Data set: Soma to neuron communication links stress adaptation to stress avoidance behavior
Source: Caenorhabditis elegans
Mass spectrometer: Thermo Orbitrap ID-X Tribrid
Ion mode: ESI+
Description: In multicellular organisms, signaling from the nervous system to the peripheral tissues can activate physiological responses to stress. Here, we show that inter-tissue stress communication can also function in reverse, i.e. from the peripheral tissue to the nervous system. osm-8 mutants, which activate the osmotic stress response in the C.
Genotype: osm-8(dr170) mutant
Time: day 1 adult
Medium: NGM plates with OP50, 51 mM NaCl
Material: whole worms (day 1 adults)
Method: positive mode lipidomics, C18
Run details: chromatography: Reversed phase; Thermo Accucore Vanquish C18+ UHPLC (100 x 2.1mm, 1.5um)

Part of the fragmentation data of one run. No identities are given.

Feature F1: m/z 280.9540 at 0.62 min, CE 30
<moz>55.9683 271.7726</moz>
<rel>92 100</rel>

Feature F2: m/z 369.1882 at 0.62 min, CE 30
<moz>54.0734 59.0488 73.9718 123.0801 167.0913 205.7661</moz>
<rel>85 67 69 100 55 67</rel>

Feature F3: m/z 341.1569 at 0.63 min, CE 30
<moz>57.9174 97.0648 99.0446 109.1014 123.0805 133.0614 214.0682</moz>
<rel>76 100 85 85 94 79 76</rel>

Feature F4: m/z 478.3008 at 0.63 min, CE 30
<moz>75.9322 97.0653 99.0442 115.0749</moz>
<rel>64 100 100 74</rel>

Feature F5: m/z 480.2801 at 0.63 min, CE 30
<moz>99.0437 152.6191</moz>
<rel>100 83</rel>

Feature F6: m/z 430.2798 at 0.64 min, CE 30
<moz>69.4328 88.1119 99.0437</moz>
<rel>28 100 51</rel>

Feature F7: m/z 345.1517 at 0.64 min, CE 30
<moz>88.1120 89.0594 133.0859</moz>
<rel>84 66 100</rel>

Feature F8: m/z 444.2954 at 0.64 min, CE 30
<moz>88.1121 102.1275 111.0643 353.1772</moz>
<rel>100 30 20 23</rel>

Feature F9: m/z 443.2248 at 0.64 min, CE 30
<moz>88.1119 113.0603 119.0855 175.9671 184.0984 359.1237</moz>
<rel>100 63 52 51 46 68</rel>

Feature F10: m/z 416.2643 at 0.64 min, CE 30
<moz>88.1118 119.0853 120.0887 123.1167 135.0802 202.1066 216.1226</moz>
<rel>2 100 56 4 2 7 8</rel>

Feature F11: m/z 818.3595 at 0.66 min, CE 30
<moz>113.0594 114.0634 163.1911 173.0962 184.0735 191.1059 209.1180 305.1535 697.0835</moz>
<rel>100 2 2 17 26 3 2 3 2</rel>

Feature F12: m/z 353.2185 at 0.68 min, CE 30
<moz>196.0719 213.0979 253.1292 289.6872 351.6592 353.2183</moz>
<rel>40 37 97 6 6 100</rel>

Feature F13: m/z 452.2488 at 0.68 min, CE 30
<moz>60.0807 102.1277 343.3935 364.8419 440.1006</moz>
<rel>100 82 49 60 60</rel>

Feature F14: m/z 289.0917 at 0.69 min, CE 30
<moz>60.0807 102.0918 102.1278 106.0861 145.0493 189.0757 213.1967 257.0543 265.1003</moz>
<rel>76 42 52 100 80 40 39 34 32</rel>

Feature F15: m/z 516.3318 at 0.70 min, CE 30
<moz>60.0807 100.1118 101.1074 102.1275 103.1226</moz>
<rel>3 2 3 100 4</rel>

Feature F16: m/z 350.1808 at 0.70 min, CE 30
<moz>60.0807 268.0642</moz>
<rel>100 14</rel>

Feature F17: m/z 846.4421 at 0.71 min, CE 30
<moz>118.9600 119.0853 135.0811 184.0551 184.0731 230.1916 366.8341 415.2125 630.4673</moz>
<rel>7 100 28 7 42 6 7 14 7</rel>

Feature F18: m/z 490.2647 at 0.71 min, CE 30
<moz>60.0807 74.0962 75.0916 102.0913 102.1283 126.0806 137.0808 267.0576 269.9119 399.8406</moz>
<rel>100 66 97 42 40 34 33 37 36 34</rel>

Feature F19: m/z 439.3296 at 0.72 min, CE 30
<moz>163.1375 202.1793 240.7332</moz>
<rel>16 100 16</rel>

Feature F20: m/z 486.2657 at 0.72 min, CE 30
<moz>60.0807 102.1279 119.0851 174.0681 335.8361</moz>
<rel>100 63 48 48 45</rel>

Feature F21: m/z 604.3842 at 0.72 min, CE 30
<moz>142.0028 184.0734 190.1797 238.7997 448.9508 511.8853</moz>
<rel>14 15 100 14 14 12</rel>

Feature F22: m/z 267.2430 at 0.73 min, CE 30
<moz>60.0806 62.9816 119.0442 210.9969 249.2315 267.2427</moz>
<rel>4 100 5 2 7 80</rel>

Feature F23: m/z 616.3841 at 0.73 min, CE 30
<moz>97.0577 149.1329 167.1428 184.0730 184.1700 202.1800</moz>
<rel>2 6 13 3 6 100</rel>

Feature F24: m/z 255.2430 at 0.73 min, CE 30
<moz>95.0858 104.9921 111.0813 121.1014 127.1128 155.1177 169.0470 195.1382 237.1966 255.2433</moz>
<rel>6 11 7 6 7 13 8 6 14 100</rel>

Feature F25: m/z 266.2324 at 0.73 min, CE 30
<moz>60.0807 62.9816 119.0438 225.9380</moz>
<rel>100 97 6 3</rel>

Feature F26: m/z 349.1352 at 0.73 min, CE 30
<moz>60.0808 62.9817 267.0602 268.0644 349.1345</moz>
<rel>5 19 100 4 19</rel>

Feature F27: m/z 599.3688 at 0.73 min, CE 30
<moz>71.8885 73.8989 140.0682 167.1542 180.9179 185.1305 185.1646 205.2015 256.3148 450.0822</moz>
<rel>3 3 4 7 3 7 100 3 3 3</rel>

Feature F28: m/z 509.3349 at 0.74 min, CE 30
<moz>238.8792 257.2587 262.9798 267.0604 461.2253</moz>
<rel>71 74 100 76 69</rel>

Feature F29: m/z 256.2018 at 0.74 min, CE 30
<moz>142.9663 154.1226 155.1186 181.1337 210.2268 238.2190 256.2019</moz>
<rel>37 52 100 44 37 78 95</rel>

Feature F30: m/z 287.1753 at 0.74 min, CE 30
<moz>60.0806 72.0807 83.9969 106.9885 122.9838 123.1170 172.1705 173.1068</moz>
<rel>51 100 30 37 84 46 39 42</rel>
